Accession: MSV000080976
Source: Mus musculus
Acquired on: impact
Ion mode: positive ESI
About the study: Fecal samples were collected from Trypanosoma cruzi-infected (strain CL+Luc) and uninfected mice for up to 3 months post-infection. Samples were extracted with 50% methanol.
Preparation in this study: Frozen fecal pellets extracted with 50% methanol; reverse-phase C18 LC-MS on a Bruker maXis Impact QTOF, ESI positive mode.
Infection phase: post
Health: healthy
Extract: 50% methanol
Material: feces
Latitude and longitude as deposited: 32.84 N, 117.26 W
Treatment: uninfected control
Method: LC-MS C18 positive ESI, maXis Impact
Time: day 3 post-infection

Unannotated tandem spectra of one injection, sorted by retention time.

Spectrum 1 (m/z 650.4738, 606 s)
{117.096, 68}
{175.137, 53}
{313.202, 39}
{389.255, 82}
{405.251, 42}
{417.269, 40}
{438.292, 38}
{446.289, 45}
{447.298, 93}
{505.338, 100}
{521.332, 42}
{563.378, 72}
{579.376, 42}
{621.420, 74}
{637.418, 50}
{648.102, 72}
{648.435, 71}
{648.766, 49}

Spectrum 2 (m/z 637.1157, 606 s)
{117.096, 75}
{175.138, 51}
{361.222, 44}
{389.254, 82}
{395.253, 44}
{419.265, 54}
{424.277, 47}
{447.296, 100}
{453.299, 47}
{477.307, 57}
{505.338, 81}
{535.345, 48}
{563.381, 71}
{593.391, 55}
{621.418, 71}
{634.918, 49}
{635.166, 62}
{635.423, 41}

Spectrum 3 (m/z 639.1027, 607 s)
{117.097, 7}
{175.136, 3}
{313.203, 3}
{361.223, 3}
{389.256, 6}
{409.272, 3}
{419.265, 4}
{424.275, 3}
{447.297, 7}
{453.299, 4}
{477.306, 3}
{482.318, 3}
{505.338, 6}
{535.349, 3}
{563.378, 5}
{593.391, 4}
{621.421, 5}
{639.102, 100}

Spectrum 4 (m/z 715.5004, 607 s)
{99.086, 31}
{117.096, 100}
{133.091, 35}
{157.127, 37}
{175.138, 61}
{233.180, 38}
{389.254, 47}
{447.297, 60}
{454.286, 34}
{505.337, 44}
{563.379, 42}
{621.421, 49}
{679.461, 43}
{711.454, 35}
{711.809, 40}
{712.147, 72}
{712.474, 67}
{712.813, 36}

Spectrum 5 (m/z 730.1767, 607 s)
{115.081, 33}
{117.097, 100}
{133.091, 34}
{157.127, 47}
{175.138, 64}
{233.180, 41}
{389.249, 61}
{447.293, 72}
{476.303, 34}
{505.330, 74}
{563.373, 74}
{621.421, 66}
{679.462, 63}
{697.439, 43}
{726.485, 84}
{726.819, 80}
{727.152, 55}
{727.486, 52}

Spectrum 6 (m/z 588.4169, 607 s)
{117.098, 60}
{175.137, 30}
{313.203, 31}
{331.212, 41}
{351.228, 28}
{371.243, 26}
{380.253, 26}
{389.255, 86}
{409.270, 39}
{429.288, 26}
{438.291, 75}
{447.295, 97}
{448.300, 29}
{467.317, 34}
{496.334, 26}
{505.339, 100}
{525.351, 24}
{563.381, 84}

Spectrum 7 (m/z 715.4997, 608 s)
{99.086, 44}
{115.081, 42}
{117.097, 100}
{157.128, 47}
{175.138, 71}
{233.180, 47}
{389.254, 55}
{447.296, 68}
{454.289, 33}
{505.337, 70}
{563.380, 58}
{621.423, 55}
{653.410, 39}
{679.462, 49}
{711.456, 34}
{711.807, 42}
{712.144, 66}
{712.477, 68}

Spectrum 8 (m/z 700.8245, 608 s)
{99.087, 44}
{115.080, 37}
{117.097, 100}
{133.091, 42}
{157.128, 41}
{175.138, 75}
{233.180, 52}
{389.254, 46}
{447.294, 51}
{461.297, 35}
{505.336, 54}
{563.378, 49}
{621.418, 45}
{679.461, 57}
{697.469, 87}
{697.802, 81}
{698.138, 45}
{698.465, 49}

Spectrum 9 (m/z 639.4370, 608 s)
{117.097, 7}
{380.249, 5}
{389.254, 8}
{395.254, 5}
{409.272, 5}
{419.265, 6}
{424.276, 6}
{438.293, 5}
{447.297, 11}
{453.298, 6}
{477.307, 5}
{482.319, 5}
{505.338, 8}
{535.349, 4}
{563.379, 8}
{593.389, 5}
{621.424, 8}
{639.437, 100}

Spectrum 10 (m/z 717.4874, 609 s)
{99.086, 5}
{117.096, 11}
{133.092, 5}
{175.138, 7}
{389.253, 9}
{409.273, 5}
{425.266, 5}
{447.296, 13}
{454.286, 6}
{483.308, 5}
{505.338, 9}
{512.328, 6}
{541.350, 6}
{563.379, 9}
{621.420, 9}
{679.464, 8}
{711.454, 6}
{717.487, 100}

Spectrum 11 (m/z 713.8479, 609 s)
{99.087, 23}
{117.096, 46}
{175.138, 38}
{389.255, 30}
{396.245, 21}
{447.296, 40}
{505.335, 35}
{512.330, 23}
{563.380, 34}
{621.422, 33}
{653.409, 21}
{679.461, 32}
{687.803, 23}
{710.729, 29}
{710.982, 27}
{711.472, 96}
{711.808, 100}
{712.143, 71}

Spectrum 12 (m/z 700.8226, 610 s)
{99.086, 41}
{115.080, 38}
{117.096, 100}
{157.127, 49}
{175.137, 79}
{233.180, 46}
{389.254, 66}
{447.294, 80}
{505.337, 71}
{548.360, 37}
{563.378, 59}
{609.383, 37}
{621.420, 60}
{679.461, 56}
{697.132, 57}
{697.469, 82}
{697.801, 69}
{698.136, 47}

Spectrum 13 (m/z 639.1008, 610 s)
{117.096, 5}
{175.138, 3}
{380.248, 3}
{389.254, 6}
{409.272, 3}
{419.263, 4}
{424.275, 4}
{438.290, 3}
{447.296, 8}
{453.296, 4}
{477.304, 4}
{482.318, 3}
{505.337, 5}
{535.348, 3}
{563.379, 5}
{593.389, 4}
{621.419, 6}
{639.102, 100}

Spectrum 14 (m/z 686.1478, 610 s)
{117.096, 94}
{157.128, 50}
{175.137, 67}
{233.178, 45}
{389.253, 60}
{439.282, 37}
{447.295, 68}
{505.337, 59}
{563.378, 58}
{621.418, 40}
{679.463, 47}
{681.441, 52}
{682.449, 51}
{682.698, 44}
{682.793, 76}
{682.951, 47}
{683.128, 100}
{683.457, 83}

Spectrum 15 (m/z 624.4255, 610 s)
{117.096, 4}
{373.241, 3}
{375.237, 3}
{389.253, 5}
{402.260, 4}
{409.270, 3}
{431.283, 4}
{433.279, 4}
{447.297, 7}
{460.303, 3}
{489.321, 3}
{491.321, 4}
{505.337, 5}
{549.363, 3}
{563.378, 4}
{607.402, 4}
{621.420, 5}
{624.426, 100}

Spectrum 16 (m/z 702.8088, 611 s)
{99.086, 5}
{117.097, 11}
{175.137, 6}
{389.253, 7}
{403.252, 5}
{432.273, 7}
{447.295, 11}
{461.294, 7}
{490.315, 5}
{505.334, 7}
{519.333, 5}
{548.357, 5}
{563.378, 8}
{621.419, 8}
{679.463, 6}
{699.725, 6}
{699.979, 6}
{702.810, 100}

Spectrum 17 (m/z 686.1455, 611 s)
{99.086, 37}
{117.096, 100}
{175.137, 66}
{233.178, 38}
{389.254, 46}
{391.235, 39}
{447.294, 71}
{468.302, 39}
{505.334, 59}
{563.376, 49}
{621.419, 50}
{623.400, 39}
{679.459, 43}
{681.440, 40}
{682.451, 43}
{682.793, 50}
{683.124, 51}
{683.456, 34}

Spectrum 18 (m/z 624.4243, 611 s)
{117.096, 4}
{175.138, 3}
{373.240, 3}
{375.241, 3}
{389.254, 6}
{402.263, 3}
{431.281, 4}
{433.279, 4}
{447.294, 7}
{460.304, 4}
{489.321, 3}
{491.321, 3}
{505.335, 6}
{549.362, 3}
{563.375, 5}
{607.404, 5}
{621.417, 6}
{624.424, 100}

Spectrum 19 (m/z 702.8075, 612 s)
{99.086, 6}
{117.096, 10}
{175.139, 6}
{389.253, 9}
{403.252, 6}
{409.270, 5}
{432.271, 7}
{447.294, 10}
{461.293, 7}
{490.314, 8}
{505.336, 8}
{519.333, 6}
{563.378, 8}
{621.418, 9}
{679.461, 8}
{699.720, 9}
{699.973, 8}
{702.808, 100}

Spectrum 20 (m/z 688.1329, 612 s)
{117.096, 8}
{175.137, 6}
{381.239, 5}
{389.252, 9}
{391.232, 5}
{409.270, 6}
{410.260, 6}
{438.289, 6}
{439.280, 6}
{447.294, 9}
{468.303, 8}
{497.322, 7}
{505.334, 8}
{563.377, 7}
{621.420, 8}
{679.461, 9}
{681.441, 6}
{688.134, 100}

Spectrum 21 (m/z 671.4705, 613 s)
{99.086, 54}
{117.096, 100}
{157.127, 48}
{175.137, 80}
{233.179, 39}
{389.253, 56}
{405.250, 49}
{417.265, 48}
{446.287, 53}
{447.294, 82}
{463.289, 48}
{505.334, 89}
{563.377, 77}
{621.419, 71}
{637.412, 53}
{668.118, 58}
{668.448, 77}
{668.783, 38}

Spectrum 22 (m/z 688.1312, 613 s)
{117.096, 9}
{175.137, 6}
{381.239, 6}
{389.252, 10}
{409.268, 6}
{410.260, 6}
{438.287, 6}
{439.280, 8}
{447.294, 11}
{468.301, 7}
{497.324, 7}
{505.335, 8}
{526.343, 6}
{563.377, 8}
{621.417, 9}
{679.458, 9}
{681.441, 7}
{688.132, 100}

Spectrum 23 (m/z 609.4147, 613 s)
{117.096, 4}
{175.138, 3}
{313.200, 3}
{351.229, 2}
{371.244, 3}
{380.249, 4}
{389.253, 7}
{409.271, 4}
{438.289, 4}
{447.294, 8}
{448.298, 2}
{467.310, 3}
{496.333, 3}
{505.335, 8}
{525.355, 2}
{563.376, 6}
{564.377, 3}
{609.414, 100}

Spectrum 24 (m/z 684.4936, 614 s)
{117.096, 37}
{175.137, 28}
{389.252, 38}
{391.231, 24}
{409.268, 24}
{410.260, 23}
{439.282, 26}
{447.294, 43}
{468.302, 29}
{497.322, 24}
{505.335, 35}
{563.376, 29}
{621.417, 32}
{679.459, 37}
{681.440, 33}
{682.120, 69}
{682.453, 100}
{682.790, 51}

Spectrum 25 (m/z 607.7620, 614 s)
{117.096, 49}
{175.138, 38}
{313.202, 37}
{331.211, 34}
{351.228, 26}
{371.243, 24}
{380.250, 45}
{389.253, 81}
{409.270, 42}
{409.770, 29}
{438.290, 50}
{447.294, 100}
{448.296, 34}
{467.311, 50}
{496.331, 34}
{505.336, 88}
{506.340, 24}
{563.378, 84}

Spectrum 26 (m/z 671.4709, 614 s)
{99.086, 35}
{117.096, 85}
{175.137, 68}
{389.253, 75}
{405.248, 46}
{417.268, 41}
{438.290, 37}
{446.288, 44}
{447.294, 100}
{463.288, 43}
{475.309, 39}
{504.331, 36}
{505.335, 85}
{521.332, 37}
{563.377, 69}
{579.372, 41}
{621.417, 74}
{637.412, 47}

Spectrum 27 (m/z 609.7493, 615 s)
{117.096, 4}
{175.137, 3}
{313.202, 3}
{331.211, 2}
{351.229, 3}
{371.244, 3}
{380.249, 4}
{389.253, 6}
{409.270, 4}
{409.772, 2}
{438.291, 5}
{447.294, 8}
{467.310, 4}
{496.330, 3}
{505.336, 8}
{563.377, 7}
{564.383, 2}
{609.749, 100}

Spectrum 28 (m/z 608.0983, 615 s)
{117.096, 40}
{175.138, 29}
{186.129, 24}
{313.201, 32}
{331.212, 28}
{371.243, 23}
{380.248, 43}
{389.253, 77}
{409.270, 42}
{438.290, 39}
{447.294, 100}
{448.296, 29}
{467.311, 37}
{496.332, 32}
{505.336, 74}
{506.339, 22}
{563.376, 71}
{564.382, 25}

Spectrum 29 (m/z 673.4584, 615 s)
{117.096, 7}
{175.138, 5}
{388.246, 5}
{389.253, 8}
{405.248, 5}
{409.270, 5}
{417.266, 6}
{438.290, 6}
{446.287, 7}
{447.294, 11}
{463.289, 6}
{475.307, 7}
{504.331, 6}
{505.336, 10}
{521.332, 5}
{563.377, 9}
{621.419, 9}
{673.458, 100}

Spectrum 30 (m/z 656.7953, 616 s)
{117.096, 62}
{157.125, 41}
{175.137, 58}
{380.249, 41}
{389.254, 77}
{395.253, 39}
{409.268, 38}
{419.264, 54}
{447.295, 100}
{453.295, 44}
{477.305, 49}
{505.333, 77}
{535.345, 45}
{563.377, 70}
{593.385, 43}
{621.417, 57}
{651.430, 57}
{653.775, 34}

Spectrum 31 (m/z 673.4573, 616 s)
{117.095, 7}
{175.137, 5}
{389.251, 9}
{405.248, 6}
{409.269, 6}
{417.267, 7}
{438.291, 5}
{446.288, 8}
{447.294, 11}
{463.289, 5}
{467.312, 5}
{475.308, 7}
{504.328, 5}
{505.334, 10}
{563.376, 7}
{621.418, 9}
{637.413, 6}
{673.457, 100}

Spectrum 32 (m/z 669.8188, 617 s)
{117.096, 91}
{175.137, 58}
{389.254, 70}
{405.250, 47}
{417.267, 42}
{446.288, 58}
{447.294, 100}
{463.289, 50}
{475.307, 48}
{504.332, 40}
{505.335, 76}
{563.378, 68}
{579.374, 49}
{621.418, 60}
{637.413, 49}
{667.444, 68}
{667.783, 69}
{668.115, 57}

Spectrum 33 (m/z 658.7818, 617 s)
{117.096, 8}
{361.221, 5}
{389.254, 8}
{395.253, 7}
{409.270, 6}
{419.263, 7}
{424.274, 8}
{438.290, 5}
{447.294, 12}
{453.295, 7}
{477.302, 6}
{482.315, 6}
{505.335, 9}
{563.377, 8}
{593.388, 5}
{621.419, 8}
{651.430, 7}
{658.781, 100}

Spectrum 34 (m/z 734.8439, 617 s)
{87.049, 30}
{99.085, 40}
{115.080, 38}
{117.096, 100}
{133.091, 46}
{157.126, 42}
{175.137, 76}
{233.179, 40}
{389.253, 36}
{447.293, 48}
{505.339, 39}
{563.375, 40}
{679.461, 41}
{731.151, 54}
{731.486, 97}
{731.823, 75}
{732.158, 42}
{732.491, 41}

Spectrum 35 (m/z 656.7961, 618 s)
{117.096, 75}
{175.137, 52}
{361.223, 40}
{389.253, 78}
{395.256, 39}
{409.269, 34}
{419.263, 60}
{424.276, 49}
{447.294, 100}
{453.295, 42}
{477.304, 55}
{482.317, 40}
{505.336, 76}
{535.347, 45}
{563.376, 72}
{593.389, 43}
{621.417, 62}
{651.431, 56}

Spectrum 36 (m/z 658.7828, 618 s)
{117.096, 7}
{175.137, 5}
{380.250, 5}
{389.254, 8}
{395.253, 5}
{409.270, 5}
{419.264, 7}
{424.275, 7}
{447.294, 10}
{453.294, 7}
{477.306, 5}
{482.315, 6}
{505.335, 8}
{563.378, 7}
{593.389, 5}
{621.419, 8}
{651.431, 7}
{658.782, 100}

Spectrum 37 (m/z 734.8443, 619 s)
{99.086, 35}
{115.080, 37}
{117.096, 100}
{157.127, 46}
{175.137, 71}
{233.179, 42}
{389.252, 33}
{447.295, 54}
{483.306, 29}
{505.335, 49}
{512.325, 31}
{563.376, 51}
{621.418, 40}
{679.461, 45}
{711.454, 30}
{731.151, 46}
{731.488, 92}
{731.823, 71}

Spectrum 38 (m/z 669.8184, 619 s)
{117.096, 47}
{175.137, 39}
{388.247, 25}
{389.253, 44}
{405.248, 24}
{409.269, 25}
{417.266, 27}
{438.291, 24}
{446.289, 31}
{447.295, 49}
{463.290, 28}
{475.308, 27}
{505.335, 44}
{563.376, 37}
{621.417, 38}
{667.444, 100}
{667.779, 91}
{668.115, 58}

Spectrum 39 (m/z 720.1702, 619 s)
{87.050, 33}
{99.086, 51}
{115.081, 38}
{117.096, 100}
{157.128, 37}
{175.138, 68}
{233.179, 32}
{389.254, 46}
{447.295, 48}
{461.295, 35}
{505.336, 51}
{548.361, 31}
{563.379, 42}
{621.421, 38}
{679.461, 38}
{716.813, 76}
{717.149, 82}
{717.483, 46}

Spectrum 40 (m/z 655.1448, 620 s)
{117.097, 73}
{175.138, 59}
{389.254, 64}
{409.271, 51}
{419.264, 57}
{424.276, 62}
{447.296, 100}
{453.297, 58}
{477.306, 55}
{482.317, 52}
{505.337, 80}
{563.377, 74}
{593.389, 54}
{621.421, 74}
{651.431, 80}
{651.943, 54}
{652.192, 83}
{652.443, 79}

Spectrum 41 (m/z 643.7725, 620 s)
{117.096, 7}
{375.240, 5}
{389.254, 7}
{409.271, 4}
{431.283, 4}
{433.282, 5}
{447.294, 8}
{460.307, 5}
{491.321, 4}
{505.337, 7}
{563.376, 6}
{607.405, 4}
{621.418, 6}
{640.934, 7}
{641.186, 11}
{641.437, 10}
{641.690, 5}
{643.773, 100}

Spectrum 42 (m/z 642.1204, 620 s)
{117.097, 76}
{389.255, 73}
{409.271, 45}
{431.284, 46}
{433.279, 89}
{447.297, 82}
{489.323, 52}
{491.321, 54}
{505.337, 89}
{549.362, 54}
{563.378, 85}
{607.406, 54}
{621.419, 81}
{638.671, 100}
{638.920, 83}
{639.102, 62}
{639.170, 63}
{639.433, 58}

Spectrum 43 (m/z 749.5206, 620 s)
{117.097, 100}
{175.137, 97}
{233.179, 41}
{389.250, 60}
{438.292, 37}
{447.293, 83}
{467.315, 38}
{476.299, 40}
{505.328, 81}
{534.342, 44}
{563.374, 53}
{621.415, 65}
{679.455, 68}
{737.504, 65}
{745.830, 94}
{746.164, 85}
{746.497, 70}
{747.256, 38}

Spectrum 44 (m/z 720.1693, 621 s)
{99.086, 41}
{117.096, 100}
{157.128, 49}
{175.137, 73}
{233.179, 40}
{389.253, 50}
{447.295, 61}
{461.296, 39}
{505.338, 56}
{563.377, 51}
{577.376, 37}
{609.383, 38}
{621.419, 55}
{679.459, 54}
{716.476, 52}
{716.813, 70}
{717.148, 66}
{717.481, 38}

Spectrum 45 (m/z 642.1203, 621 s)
{117.096, 65}
{175.138, 49}
{375.237, 41}
{380.250, 43}
{389.254, 75}
{431.283, 58}
{433.279, 74}
{438.290, 43}
{447.294, 100}
{489.323, 44}
{491.322, 72}
{505.336, 79}
{549.364, 53}
{563.378, 86}
{607.404, 70}
{621.420, 79}
{638.671, 56}
{638.922, 40}

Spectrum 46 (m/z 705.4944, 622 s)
{99.086, 40}
{117.096, 88}
{157.127, 44}
{175.137, 67}
{233.179, 42}
{389.253, 55}
{409.271, 32}
{447.294, 51}
{449.271, 31}
{505.335, 56}
{563.376, 52}
{621.419, 45}
{679.458, 56}
{681.443, 31}
{702.140, 71}
{702.473, 100}
{702.807, 50}
{703.145, 31}

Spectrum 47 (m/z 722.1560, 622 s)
{99.087, 5}
{117.096, 8}
{175.138, 6}
{389.254, 7}
{403.253, 6}
{409.271, 5}
{432.272, 5}
{438.291, 5}
{447.296, 10}
{461.293, 6}
{490.316, 7}
{505.336, 7}
{519.336, 6}
{548.358, 5}
{563.379, 7}
{621.419, 8}
{679.460, 8}
{722.157, 100}

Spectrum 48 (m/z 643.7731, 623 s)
{117.097, 4}
{375.239, 4}
{389.254, 5}
{402.263, 4}
{431.283, 4}
{433.281, 5}
{447.297, 8}
{460.304, 4}
{491.322, 5}
{505.337, 5}
{549.364, 4}
{563.377, 5}
{607.406, 5}
{621.420, 5}
{640.934, 4}
{641.188, 5}
{641.433, 4}
{643.774, 100}

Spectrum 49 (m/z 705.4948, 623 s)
{115.081, 47}
{117.097, 100}
{157.128, 55}
{175.138, 73}
{233.179, 54}
{389.254, 58}
{409.269, 44}
{439.281, 52}
{447.294, 74}
{468.302, 46}
{505.338, 53}
{563.378, 63}
{621.421, 69}
{679.461, 65}
{681.445, 49}
{702.140, 64}
{702.477, 71}
{702.810, 47}

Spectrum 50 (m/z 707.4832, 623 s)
{99.086, 5}
{117.096, 7}
{175.138, 6}
{389.255, 7}
{409.271, 5}
{410.260, 6}
{438.290, 6}
{439.280, 7}
{447.295, 8}
{468.302, 6}
{497.324, 6}
{505.336, 7}
{526.343, 5}
{563.378, 6}
{621.420, 5}
{679.463, 6}
{681.440, 5}
{707.482, 100}

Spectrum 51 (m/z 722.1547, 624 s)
{117.097, 9}
{175.138, 5}
{389.253, 7}
{403.251, 7}
{409.270, 5}
{432.274, 6}
{438.292, 5}
{447.294, 8}
{461.294, 7}
{467.315, 5}
{490.315, 7}
{505.337, 7}
{519.337, 6}
{548.357, 6}
{563.379, 7}
{621.421, 7}
{679.463, 7}
{722.157, 100}

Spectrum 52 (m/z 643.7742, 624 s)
{117.097, 5}
{375.239, 4}
{389.255, 6}
{402.263, 4}
{431.284, 4}
{433.282, 5}
{438.292, 4}
{447.295, 7}
{460.304, 4}
{491.322, 4}
{505.338, 6}
{563.378, 6}
{607.406, 5}
{621.420, 5}
{641.188, 4}
{641.435, 4}
{642.179, 5}
{643.775, 100}

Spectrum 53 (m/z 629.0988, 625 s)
{117.096, 5}
{175.138, 3}
{313.203, 3}
{371.243, 3}
{380.249, 5}
{389.254, 8}
{409.271, 6}
{438.291, 6}
{438.793, 3}
{447.296, 10}
{448.298, 3}
{467.313, 5}
{467.816, 3}
{496.334, 4}
{505.337, 8}
{563.378, 8}
{621.421, 8}
{629.098, 100}

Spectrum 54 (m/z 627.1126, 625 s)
{117.097, 44}
{175.137, 35}
{186.129, 30}
{313.202, 33}
{331.214, 30}
{380.249, 38}
{389.254, 83}
{409.272, 56}
{438.293, 47}
{447.297, 100}
{467.313, 47}
{496.336, 37}
{505.338, 76}
{525.354, 30}
{563.379, 74}
{564.382, 31}
{621.421, 84}
{622.423, 29}

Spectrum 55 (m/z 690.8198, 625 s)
{117.097, 72}
{175.138, 65}
{389.254, 49}
{405.250, 40}
{446.288, 38}
{447.297, 62}
{504.332, 39}
{505.338, 59}
{563.379, 48}
{579.371, 37}
{621.424, 54}
{679.465, 53}
{687.464, 38}
{687.799, 47}
{688.467, 66}
{688.719, 100}
{688.970, 65}
{689.223, 42}

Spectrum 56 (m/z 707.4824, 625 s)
{117.097, 7}
{175.139, 5}
{389.255, 7}
{391.233, 5}
{409.268, 5}
{410.261, 6}
{439.282, 8}
{447.296, 9}
{449.276, 5}
{467.313, 5}
{468.303, 6}
{497.324, 7}
{505.337, 6}
{526.346, 6}
{563.380, 7}
{621.422, 8}
{679.463, 7}
{707.483, 100}

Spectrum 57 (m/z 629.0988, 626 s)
{117.097, 6}
{175.137, 3}
{313.204, 3}
{331.212, 3}
{351.231, 3}
{380.251, 4}
{389.255, 8}
{409.272, 5}
{438.292, 5}
{438.793, 3}
{447.297, 10}
{467.313, 6}
{467.815, 3}
{496.332, 4}
{505.338, 8}
{563.380, 8}
{621.421, 9}
{629.099, 100}

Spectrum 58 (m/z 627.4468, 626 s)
{117.097, 48}
{175.138, 42}
{186.129, 27}
{331.214, 30}
{371.246, 28}
{380.250, 37}
{389.254, 77}
{409.271, 57}
{409.773, 28}
{438.294, 53}
{447.296, 100}
{467.313, 44}
{496.336, 35}
{505.338, 90}
{525.357, 29}
{563.380, 84}
{621.422, 88}
{622.428, 31}

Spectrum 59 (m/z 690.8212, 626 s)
{117.097, 92}
{175.138, 85}
{389.255, 67}
{405.250, 64}
{409.273, 52}
{446.288, 51}
{447.297, 94}
{463.292, 57}
{475.310, 66}
{504.330, 55}
{505.338, 100}
{563.380, 80}
{621.422, 68}
{637.417, 63}
{679.463, 70}
{688.470, 93}
{688.721, 89}
{688.971, 91}

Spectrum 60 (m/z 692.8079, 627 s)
{117.097, 7}
{175.138, 6}
{380.252, 5}
{388.248, 5}
{389.255, 7}
{409.272, 5}
{417.269, 6}
{438.293, 6}
{446.289, 8}
{447.296, 9}
{475.311, 5}
{504.330, 6}
{505.338, 8}
{563.379, 6}
{621.422, 7}
{637.415, 5}
{679.464, 7}
{692.808, 100}
